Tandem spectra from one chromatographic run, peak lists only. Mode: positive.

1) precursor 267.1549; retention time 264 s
-----
106.0667(1247)
123.0279(1455)
173.1273(1117)
209.1184(883)
233.1518(1091)
248.0654(1299)
249.1917(1350)
259.1038(1559)
263.0978(935)
267.1557(10000)
-----

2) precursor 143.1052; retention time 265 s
-----
84.9508(459)
97.1026(1252)
113.0305(412)
125.0802(435)
125.0953(622)
143.1039(10000)
-----

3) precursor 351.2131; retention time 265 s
-----
133.0838(803)
151.0172(1173)
173.0316(1008)
174.9747(679)
189.1162(1626)
195.0635(844)
197.1000(659)
207.1758(926)
234.0977(1070)
235.1282(1666)
261.1835(947)
289.1606(720)
300.0585(1132)
317.2174(1132)
333.1898(761)
334.1776(1522)
335.1201(761)
349.1439(1831)
349.1887(1626)
349.2071(2058)
349.2626(803)
351.2111(10000)
-----

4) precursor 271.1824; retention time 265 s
-----
115.0356(922)
121.0998(881)
141.0657(545)
147.1178(944)
149.0832(1006)
193.1964(922)
207.0980(1090)
229.2197(1426)
236.1021(713)
247.2093(566)
253.1502(734)
259.1187(252)
269.1467(713)
271.1855(10000)
-----

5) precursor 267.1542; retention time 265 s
-----
109.0086(529)
169.1258(961)
191.0665(686)
193.0187(745)
196.0495(980)
235.0891(1686)
236.1368(784)
237.1055(216)
248.2389(1020)
249.1106(1177)
249.2021(608)
250.0568(980)
250.1906(333)
265.2550(863)
267.1535(10000)
-----

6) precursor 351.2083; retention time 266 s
-----
101.0579(825)
107.0793(2561)
145.1054(1065)
161.0437(1185)
163.0702(1083)
167.1093(842)
169.0697(859)
174.0827(911)
183.0853(825)
183.1017(962)
204.1317(1220)
211.1284(876)
223.1113(1014)
232.0524(825)
249.1476(945)
330.0336(825)
334.2183(790)
349.1321(945)
349.1613(2147)
349.1964(1873)
349.2555(807)
351.2096(10000)
-----

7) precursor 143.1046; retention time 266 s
-----
142.0621(1440)
143.0762(1093)
143.1033(10000)
-----

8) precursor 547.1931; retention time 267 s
-----
151.1037(276)
172.1301(227)
200.0990(257)
233.0564(719)
233.0779(1222)
246.1229(317)
261.1269(313)
271.1859(224)
307.1629(294)
324.7048(257)
337.1014(10000)
338.0919(1558)
339.0981(265)
355.0523(242)
365.2357(246)
371.6654(272)
413.2019(291)
432.2477(268)
530.3199(291)
533.3039(265)
545.3052(395)
545.3485(224)
-----

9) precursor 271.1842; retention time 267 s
-----
81.0689(8755)
119.0840(9032)
123.1197(9591)
126.0990(7505)
159.0950(7918)
177.1653(4864)
190.1252(8336)
195.1285(6114)
210.1161(7782)
211.0838(5973)
226.1154(10000)
229.1936(5141)
253.1815(5282)
255.0655(5418)
-----

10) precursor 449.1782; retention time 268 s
-----
99.0753(547)
113.0781(547)
145.1007(547)
164.0781(477)
191.1000(591)
209.0828(424)
213.0502(512)
229.0699(432)
247.0683(503)
251.0640(450)
275.1989(529)
277.1687(406)
290.2014(600)
293.1747(459)
298.2285(441)
409.0543(459)
429.3311(432)
431.2105(459)
447.1803(432)
447.2286(1165)
447.2684(1342)
449.1767(10000)
-----

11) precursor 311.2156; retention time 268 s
-----
100.0192(3589)
101.0237(643)
116.0126(2229)
118.0295(1932)
165.1209(387)
166.8895(371)
166.9550(10000)
167.9547(432)
184.9625(512)
197.9594(422)
197.9962(1230)
211.0553(422)
223.0196(1461)
224.9988(406)
254.0575(2732)
256.0502(889)
279.0833(2063)
293.2152(487)
294.2180(572)
309.1434(723)
309.1822(818)
311.2168(823)
-----

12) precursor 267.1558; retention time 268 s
-----
83.0640(1442)
165.0588(1058)
167.0427(1577)
169.1040(856)
180.1411(1126)
181.1155(630)
197.0080(1058)
197.0711(1239)
221.0607(1892)
223.1740(676)
229.0833(901)
233.1921(1036)
238.1498(338)
249.1226(1735)
250.1354(766)
250.1661(878)
263.0714(743)
267.1558(10000)
-----

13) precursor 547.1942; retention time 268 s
-----
93.0632(442)
105.0326(520)
191.0958(486)
233.0759(2158)
238.1588(447)
253.0760(391)
265.1311(386)
275.1083(520)
291.1589(453)
293.1694(520)
316.2403(391)
321.1679(430)
327.1951(386)
332.0146(408)
334.1655(386)
336.9923(391)
337.1014(10000)
338.0997(1498)
376.1138(380)
511.1581(430)
545.2391(386)
545.2950(648)
-----

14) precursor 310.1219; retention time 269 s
-----
82.9872(759)
100.0208(6006)
106.1356(682)
109.0945(682)
116.0147(5571)
118.0094(1278)
118.0290(4419)
138.0890(836)
155.1079(692)
166.9533(10000)
167.9623(980)
174.0838(1220)
184.9721(903)
197.9953(1259)
222.9930(1296)
223.0187(2498)
230.1309(701)
254.0594(4717)
275.1947(759)
279.0667(3044)
293.1998(922)
310.1198(9771)
-----

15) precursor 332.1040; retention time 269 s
-----
91.0555(469)
105.0258(720)
140.0115(920)
149.0604(3628)
150.0687(624)
167.1063(405)
170.1087(347)
173.0556(379)
176.9937(952)
177.0198(2122)
178.0240(418)
190.9622(354)
192.9570(418)
202.0316(315)
202.9531(424)
203.9604(360)
210.0467(315)
259.1618(424)
270.1935(334)
271.0168(399)
273.1588(379)
332.1002(10000)
-----

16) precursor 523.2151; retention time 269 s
-----
93.0676(5556)
99.0366(6018)
140.1056(5556)
164.1115(5368)
167.0651(5368)
199.0892(5278)
201.1279(10000)
215.0277(5368)
267.0481(5184)
283.1148(8888)
283.1531(5462)
337.1155(6018)
403.1738(7408)
404.1640(5184)
421.1803(5000)
463.1604(8888)
463.1938(6852)
463.2479(5090)
464.2119(5278)
489.2138(6758)
520.3011(6480)
521.2978(6942)
-----

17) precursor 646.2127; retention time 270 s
-----
149.0538(1869)
202.1281(1139)
233.1560(1477)
239.1010(1068)
251.1280(1139)
253.1433(1228)
258.1397(1282)
271.1562(1423)
297.2325(1121)
301.1470(1121)
315.1277(1512)
331.1968(1263)
332.0359(1246)
332.1059(10000)
332.1652(1192)
333.1075(3062)
337.0836(2563)
337.1170(1566)
341.1797(1334)
381.1071(1282)
409.2025(1388)
523.2322(1672)
-----

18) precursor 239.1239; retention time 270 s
-----
85.1023(771)
99.1082(759)
105.0187(2205)
105.0337(2939)
109.0920(614)
117.0873(1687)
123.0492(530)
125.0937(626)
149.0474(590)
163.0302(807)
163.0730(10000)
164.0676(844)
166.0197(289)
179.1140(771)
181.1166(976)
186.0939(422)
213.0346(458)
221.2289(518)
222.1438(530)
223.1636(506)
235.0839(398)
239.1225(1157)
-----

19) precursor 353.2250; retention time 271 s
-----
169.1044(1736)
173.1295(2273)
182.1117(2231)
185.0054(1777)
203.1571(2148)
216.1087(1942)
217.0032(1777)
227.0847(2273)
233.1427(2107)
253.1021(2107)
278.1665(1777)
285.0984(1942)
289.1418(2025)
293.1870(2107)
321.1522(1818)
325.1638(2686)
335.2085(2107)
337.1855(2727)
351.1227(3223)
351.1763(7437)
351.2103(10000)
353.2255(9751)
-----

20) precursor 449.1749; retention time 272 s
-----
98.0647(891)
123.0432(919)
143.0929(905)
182.1137(961)
195.0254(1058)
205.1121(836)
219.1014(1184)
219.1431(1003)
229.0334(2827)
229.0685(2006)
233.1115(961)
293.1716(794)
305.1561(836)
319.1872(836)
359.2523(807)
365.1863(807)
413.2028(807)
429.2315(1379)
447.2184(850)
447.2469(975)
447.2799(1086)
449.1746(10000)
-----

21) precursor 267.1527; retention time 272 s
-----
98.0674(9432)
99.0433(9719)
153.0918(7857)
165.0899(8291)
183.1169(7857)
184.1095(1857)
230.1926(5574)
231.1287(6288)
233.1090(10000)
235.1267(3858)
241.1776(6856)
249.1561(8004)
-----

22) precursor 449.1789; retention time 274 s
-----
83.0414(749)
125.0642(781)
149.0310(854)
159.0905(685)
187.1158(717)
193.0839(2173)
195.1274(717)
203.1299(707)
219.0827(770)
227.1250(1572)
229.0656(3313)
229.1324(865)
241.1415(1466)
245.1251(1445)
259.1546(1898)
327.1438(770)
411.2184(749)
429.2436(2646)
430.2567(1561)
447.2567(1456)
447.2836(1213)
449.1810(10000)
-----

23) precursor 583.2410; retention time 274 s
-----
125.0848(1573)
141.0861(1787)
183.1068(1680)
198.0880(1760)
202.1111(1707)
217.0974(1547)
229.1349(1520)
253.1229(2213)
261.1017(2053)
267.1558(2585)
328.1754(1787)
337.0951(2267)
385.2236(1600)
403.1751(2159)
463.1616(1733)
463.2243(2321)
523.2211(2373)
580.3256(3359)
581.2215(2773)
581.3085(4080)
581.3516(3787)
583.2353(10000)
-----

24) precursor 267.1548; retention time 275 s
-----
115.0735(989)
178.9941(865)
180.1103(707)
181.1196(477)
183.1149(919)
185.1278(954)
189.1176(477)
202.0989(883)
206.1530(636)
207.0964(406)
211.1298(707)
226.0422(795)
234.1067(1060)
249.0497(1078)
249.1019(936)
249.1516(813)
251.1955(1290)
267.1555(10000)
-----

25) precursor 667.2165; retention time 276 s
-----
149.0645(232)
335.2107(257)
337.1013(6294)
338.1105(1072)
351.1650(243)
353.0939(10000)
354.0561(741)
354.0980(2266)
355.1046(327)
365.1416(250)
-----

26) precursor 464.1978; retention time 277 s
-----
121.0127(8212)
123.0828(7975)
132.0812(5714)
133.0893(5950)
133.1031(6664)
179.1033(7378)
197.0111(5830)
221.0900(5950)
233.0814(7141)
260.1656(6544)
261.0708(6071)
261.1153(7261)
267.1615(5830)
291.1635(10000)
291.1922(7261)
307.2075(5473)
333.1670(5830)
379.2326(7021)
389.1021(5593)
431.2897(5950)
462.3390(7735)
464.1913(7378)
-----

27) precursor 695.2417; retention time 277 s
-----
81.0194(660)
125.0618(508)
151.0914(702)
171.1216(584)
183.1168(880)
261.1050(660)
301.1363(541)
317.1862(508)
337.1010(1285)
353.0016(525)
353.1028(9355)
353.2151(762)
354.1092(1853)
355.1296(550)
358.1355(567)
363.2206(1006)
365.1379(10000)
366.1209(1252)
401.1144(558)
437.1970(635)
481.2937(601)
509.2385(601)
-----

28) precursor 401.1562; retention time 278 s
-----
81.0716(1626)
102.0512(1552)
105.0205(2389)
114.0240(1428)
163.0471(1428)
163.0711(2832)
171.1001(1602)
211.1257(2118)
212.1512(1699)
214.1104(1847)
231.1174(1823)
254.2289(1428)
260.1305(1602)
269.0359(1428)
273.1863(1626)
307.2268(1576)
383.2097(1576)
386.1379(1675)
399.2018(1675)
399.2361(2118)
399.2929(4556)
401.1577(10000)
-----

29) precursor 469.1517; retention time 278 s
-----
101.0582(1478)
151.0759(1378)
157.1104(980)
162.0807(1063)
167.1089(1196)
176.0415(947)
227.1313(880)
231.0987(997)
233.0814(2607)
245.0720(897)
261.1098(10000)
298.2349(1146)
313.1740(880)
321.0786(880)
331.2245(880)
395.2454(1013)
431.2733(930)
433.2439(1362)
435.1796(897)
467.1989(930)
467.2997(1030)
467.3359(1412)
-----

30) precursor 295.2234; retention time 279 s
-----
95.0814(2549)
99.0406(2124)
127.0795(2781)
161.1268(2046)
165.1114(2162)
175.0898(2317)
175.1071(2085)
177.1579(3938)
179.1337(3013)
179.1527(3745)
182.8105(2008)
187.1476(2201)
193.1647(2008)
209.0800(2046)
235.1613(2046)
241.1630(2240)
259.2253(2201)
261.1807(2124)
277.2149(10000)
278.2241(3013)
279.2328(3320)
293.2199(2124)
-----

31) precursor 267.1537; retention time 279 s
-----
109.1002(1731)
111.0847(1593)
111.1149(1951)
156.1356(1483)
157.0090(989)
160.9631(1511)
167.1056(2280)
168.1161(1538)
181.1236(934)
192.1024(934)
207.1176(879)
212.1233(1428)
233.1413(1099)
248.1617(1731)
249.1884(797)
249.2442(1841)
267.1549(10000)
-----

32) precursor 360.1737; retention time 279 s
-----
105.0188(1477)
109.1003(801)
149.0559(1619)
150.0573(1512)
163.0734(10000)
164.0504(1583)
164.0921(1103)
179.0486(978)
179.1141(978)
193.0517(801)
193.1242(978)
213.0873(978)
236.0542(943)
244.0977(943)
244.1727(872)
261.0921(801)
284.1934(908)
303.0705(854)
315.1989(1192)
339.2214(925)
343.1772(1228)
357.1717(1317)
-----

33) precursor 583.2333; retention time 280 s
-----
113.0928(939)
141.0743(909)
175.0227(1013)
201.1270(1147)
261.0764(894)
261.1070(2607)
267.1565(3904)
269.1630(894)
308.1165(984)
337.0913(2295)
337.1257(1088)
377.1844(1163)
393.1590(1028)
403.1797(1625)
430.2541(894)
463.1936(954)
523.1817(2891)
580.3602(1416)
581.3086(2280)
581.3455(1937)
581.3821(1133)
583.2278(10000)
-----

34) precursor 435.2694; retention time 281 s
-----
108.0784(1012)
110.0546(1361)
135.0994(960)
179.1418(908)
199.0908(1378)
227.1099(1536)
232.1164(1030)
233.0437(873)
233.0760(1746)
247.1339(1204)
249.1078(1396)
251.1218(890)
261.1109(2007)
261.1616(1117)
277.1716(908)
351.1469(995)
366.1474(890)
393.0457(1117)
433.1458(1378)
433.1886(1431)
433.2558(2844)
435.2653(10000)
-----

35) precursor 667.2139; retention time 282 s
-----
97.1069(243)
125.0978(392)
181.0986(252)
218.2360(291)
335.1356(252)
335.1931(424)
335.2156(553)
337.0387(602)
337.1026(10000)
338.0443(291)
338.1078(1727)
353.0969(6680)
353.1536(236)
354.1057(1443)
355.0534(243)
365.1312(256)
369.1315(246)
505.7482(236)
603.2826(252)
609.2468(518)
664.3602(275)
665.3676(333)
-----

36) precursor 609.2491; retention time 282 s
-----
143.0874(1353)
180.0440(1155)
183.1123(1014)
202.0792(958)
209.1263(1803)
227.1309(2126)
261.1129(1141)
277.1713(972)
290.0998(944)
325.1378(1212)
327.1500(1099)
337.0778(1212)
353.0879(1085)
365.1852(1028)
429.1964(1493)
490.2115(1212)
549.1849(2085)
549.2251(2394)
607.2432(1155)
607.3152(1633)
607.3442(1633)
609.2499(10000)
-----

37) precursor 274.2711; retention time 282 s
-----
105.0347(490)
106.0910(453)
161.1259(300)
165.0313(292)
215.1066(241)
217.0599(329)
238.1780(343)
255.2241(314)
256.2578(1110)
272.2316(146)
274.2698(10000)
-----

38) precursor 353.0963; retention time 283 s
-----
93.0691(826)
111.0630(786)
127.0747(908)
128.0532(583)
167.0628(691)
173.0801(569)
183.0874(786)
191.1158(867)
205.1573(908)
212.1191(610)
235.0721(542)
242.0540(935)
254.8779(881)
259.1211(922)
317.1591(569)
332.1827(908)
335.1960(637)
335.2637(664)
351.0603(596)
351.1648(1775)
351.2063(2208)
353.0934(10000)
-----

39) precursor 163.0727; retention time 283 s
-----
105.0336(4204)
106.0334(496)
163.0709(10000)
-----

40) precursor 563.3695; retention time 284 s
-----
109.1023(713)
182.0989(505)
190.1299(623)
191.1076(587)
227.1242(794)
246.0957(578)
251.1352(767)
264.1619(596)
291.1502(641)
315.1573(605)
353.0914(776)
354.9241(641)
355.1804(668)
363.1942(722)
372.1388(560)
415.2354(858)
441.1394(515)
442.2945(578)
487.2991(569)
561.2803(1038)
561.3451(1949)
563.3688(10000)
-----

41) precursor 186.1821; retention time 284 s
-----
167.1002(1783)
169.1258(1847)
186.1822(10000)
-----

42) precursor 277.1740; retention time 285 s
-----
81.0682(594)
95.0839(240)
99.0461(1153)
105.0642(468)
129.0712(559)
169.0976(388)
173.9887(320)
188.9743(457)
191.1414(434)
203.0712(479)
205.1446(651)
229.1451(514)
231.1846(514)
232.0086(696)
237.0743(274)
257.2332(399)
258.1603(765)
259.1553(263)
275.1257(491)
275.2336(708)
275.2756(913)
277.1735(10000)
-----

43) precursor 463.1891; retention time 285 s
-----
101.0660(497)
105.0212(738)
135.1192(564)
148.1019(547)
163.0640(531)
177.0560(456)
181.1239(473)
183.0999(539)
217.1357(655)
229.1376(464)
245.1357(589)
267.0157(464)
277.0858(564)
277.1676(547)
281.2207(638)
325.1645(506)
343.1925(497)
347.2076(564)
443.2326(547)
461.2396(796)
461.3192(547)
463.1870(10000)
-----

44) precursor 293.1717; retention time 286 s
-----
91.0502(4424)
95.0827(4691)
112.0846(4336)
123.0379(5664)
123.0789(5928)
137.0939(10000)
145.0880(6369)
149.0963(5842)
151.0428(4954)
152.0918(5664)
161.0955(4158)
162.0876(4513)
174.0532(4954)
180.1421(6638)
193.1155(5750)
211.0745(6105)
217.1526(8408)
235.1249(5928)
245.1861(6192)
257.1783(5043)
275.1979(5132)
291.1295(4602)
-----

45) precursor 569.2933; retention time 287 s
-----
99.0450(1632)
149.0597(1100)
150.0478(1215)
207.0579(1100)
215.0096(1290)
242.1017(1385)
245.0543(1196)
251.1278(1196)
252.0365(1157)
331.1496(1271)
337.1071(1234)
409.2243(1328)
518.3613(1138)
549.2971(1519)
550.2833(1138)
551.3345(1442)
566.3596(2505)
566.3994(1290)
567.2911(1271)
567.3251(2220)
567.3863(1974)
569.3007(10000)
-----

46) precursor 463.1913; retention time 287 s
-----
127.0733(290)
170.0684(276)
186.1164(276)
189.1062(285)
195.0968(271)
223.1198(295)
233.0575(449)
233.0772(365)
234.0825(271)
243.0784(407)
245.1339(281)
247.0289(299)
290.1698(276)
290.2150(267)
325.1646(290)
347.1079(1043)
402.2640(327)
443.2606(398)
460.2286(304)
461.2103(533)
461.3007(430)
463.1915(10000)
-----

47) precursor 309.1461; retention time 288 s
-----
93.0637(5355)
99.0774(6059)
105.0655(7374)
112.9918(6867)
125.1005(5355)
135.0758(5153)
162.0604(7271)
181.1189(6768)
199.1295(5251)
221.0273(6867)
234.0902(6463)
235.0825(6059)
245.1814(6566)
255.0975(6364)
273.1831(8281)
277.0680(5355)
289.1717(6059)
291.1626(5961)
292.2337(6867)
307.0451(6566)
307.1035(6768)
307.1893(10000)
-----

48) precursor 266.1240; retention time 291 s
-----
97.0516(3957)
99.9863(2916)
135.0309(4790)
149.0957(1944)
155.0732(2777)
163.0681(3263)
219.0591(3124)
231.1365(2846)
239.1637(5139)
247.1550(10000)
248.1231(2430)
249.1438(2361)
262.0766(2638)
264.1508(3471)
-----

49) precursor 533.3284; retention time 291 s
-----
125.0952(2876)
189.1025(3479)
217.1450(2944)
218.1481(2274)
245.1388(5820)
269.1363(5552)
270.1322(3010)
287.0721(2374)
289.1072(3110)
319.1477(2842)
335.1796(3176)
345.2298(4448)
355.2016(3176)
359.2469(2341)
373.2072(6118)
373.2341(6689)
374.2202(4080)
387.2241(4648)
515.3183(10000)
519.9594(2542)
531.2468(5449)
531.3078(6890)
-----

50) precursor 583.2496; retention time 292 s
-----
109.1080(439)
160.9795(502)
163.0623(425)
227.1172(558)
238.1547(411)
267.1594(969)
269.1339(928)
291.1590(432)
294.1942(439)
319.1846(516)
332.2709(446)
337.0351(425)
337.1058(10000)
338.0963(1199)
365.1515(467)
385.1880(530)
407.2117(718)
431.1929(425)
433.2270(488)
580.3558(739)
581.2906(969)
581.3444(1032)
-----

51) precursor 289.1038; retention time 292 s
-----
95.0863(1046)
133.0605(807)
135.0811(1101)
191.1075(1321)
202.0599(771)
217.1852(789)
233.1889(1211)
243.1177(826)
252.2064(1339)
259.1143(294)
263.1529(385)
267.0030(642)
271.1784(715)
272.2035(771)
283.0099(807)
287.2126(789)
289.1028(10000)
-----

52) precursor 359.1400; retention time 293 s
-----
83.0470(1058)
98.0441(836)
105.0338(2083)
148.1179(922)
149.0508(956)
157.0136(1075)
163.0162(751)
163.0725(10000)
169.1283(1092)
193.0739(751)
196.1052(956)
201.0980(905)
213.1350(1024)
233.1176(836)
234.0701(1058)
267.0803(905)
300.1938(870)
302.1713(1007)
312.0779(1024)
341.1639(802)
357.1890(2031)
359.1351(5410)
-----

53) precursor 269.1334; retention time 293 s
-----
109.1009(441)
111.0616(563)
111.1038(319)
139.1098(469)
149.0630(432)
149.1318(160)
151.1153(366)
155.0978(197)
163.0690(253)
168.0916(272)
210.1344(357)
227.0404(216)
229.0521(507)
231.0739(376)
239.0178(423)
251.0601(657)
251.1586(404)
251.1993(854)
252.1784(460)
267.1566(1249)
269.1317(10000)
-----

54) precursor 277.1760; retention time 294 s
-----
107.0816(5902)
143.0742(7951)
144.0796(10000)
181.1158(2771)
183.1033(1446)
195.0234(7710)
204.0969(5302)
225.1685(6506)
233.1322(5902)
253.1342(4700)
257.0954(3012)
258.1848(4700)
260.1697(4821)
275.0684(5061)
275.1608(4216)
-----

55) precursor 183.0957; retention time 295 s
-----
89.9311(1353)
131.9693(1666)
147.0542(1636)
165.1595(1289)
183.0983(10000)
-----

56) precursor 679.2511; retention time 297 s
-----
336.9896(223)
337.1040(4216)
337.2360(237)
338.1104(1013)
339.1124(256)
365.1331(10000)
366.1397(1486)
386.1498(206)
-----

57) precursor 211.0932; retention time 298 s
-----
95.0820(724)
105.0282(3511)
149.0573(10000)
150.0659(1208)
150.1096(1111)
153.0862(853)
155.1283(999)
164.1514(950)
171.0961(628)
176.0853(580)
-----

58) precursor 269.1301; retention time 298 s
-----
107.0899(1190)
108.0874(870)
115.0218(1213)
121.0603(1053)
154.0905(1099)
167.1088(847)
210.1151(1121)
215.1821(618)
217.1496(1259)
242.0840(1350)
247.2343(1167)
250.1495(1053)
251.1675(938)
267.1682(1305)
269.1308(10000)
-----

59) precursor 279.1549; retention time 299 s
-----
107.0868(1666)
109.0609(1531)
113.1023(2347)
124.0687(2483)
139.1104(2075)
147.1099(1293)
149.1264(1803)
150.1365(1327)
160.0685(2109)
161.0059(1769)
163.0591(1497)
178.1541(1700)
187.1134(2279)
195.1349(2245)
243.2175(1361)
245.0676(2041)
260.1529(1394)
261.1180(1599)
263.0648(1973)
263.1363(1565)
277.2068(2415)
279.1537(10000)
-----

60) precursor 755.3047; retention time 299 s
-----
159.0826(794)
195.1133(1161)
197.0977(659)
205.1268(978)
227.1138(649)
259.0870(842)
313.1758(1490)
366.1258(735)
421.2935(697)
437.2523(668)
445.2374(968)
455.1984(1210)
515.2301(659)
575.2378(978)
635.1871(939)
635.2691(1588)
695.2061(677)
695.2628(1335)
695.3200(833)
696.2538(717)
696.2861(968)
755.3120(10000)
-----

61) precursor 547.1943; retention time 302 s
-----
125.0925(514)
189.1124(1130)
199.1277(597)
217.1466(529)
227.1261(679)
233.0771(2119)
245.1199(635)
245.1398(786)
261.1083(626)
307.1007(602)
337.1005(10000)
338.1036(1755)
339.0772(475)
359.2392(1362)
369.2309(1746)
387.2351(3806)
388.2357(1232)
511.3206(868)
529.3400(2367)
545.2867(810)
545.3235(500)
545.3568(931)
-----

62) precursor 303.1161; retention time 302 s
-----
110.0439(1555)
111.0863(1111)
176.1039(667)
183.1757(1111)
205.0136(1422)
213.0690(667)
226.1238(333)
227.0567(978)
241.1679(378)
283.0784(711)
303.1201(10000)
-----

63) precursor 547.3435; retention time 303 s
-----
125.0946(1346)
171.0944(964)
189.1101(889)
217.1358(1405)
227.1274(790)
233.0775(3516)
245.1348(1296)
246.1370(1189)
335.2246(1438)
337.1005(10000)
338.1033(4348)
359.2413(3750)
360.2457(1097)
369.1711(948)
369.2214(1779)
387.2314(3550)
456.3059(756)
511.3160(1056)
529.3183(1696)
529.3516(1521)
530.3531(1006)
545.3488(815)
-----

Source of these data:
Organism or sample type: Homo sapiens
MS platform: maXis
Study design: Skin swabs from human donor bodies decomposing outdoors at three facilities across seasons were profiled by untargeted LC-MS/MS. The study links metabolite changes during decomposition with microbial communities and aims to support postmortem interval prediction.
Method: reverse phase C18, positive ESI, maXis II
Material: skin swab
Clinical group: deceased
Extract: 80% methanol
Treatment: decomposition of donor body outdoors
Dataset: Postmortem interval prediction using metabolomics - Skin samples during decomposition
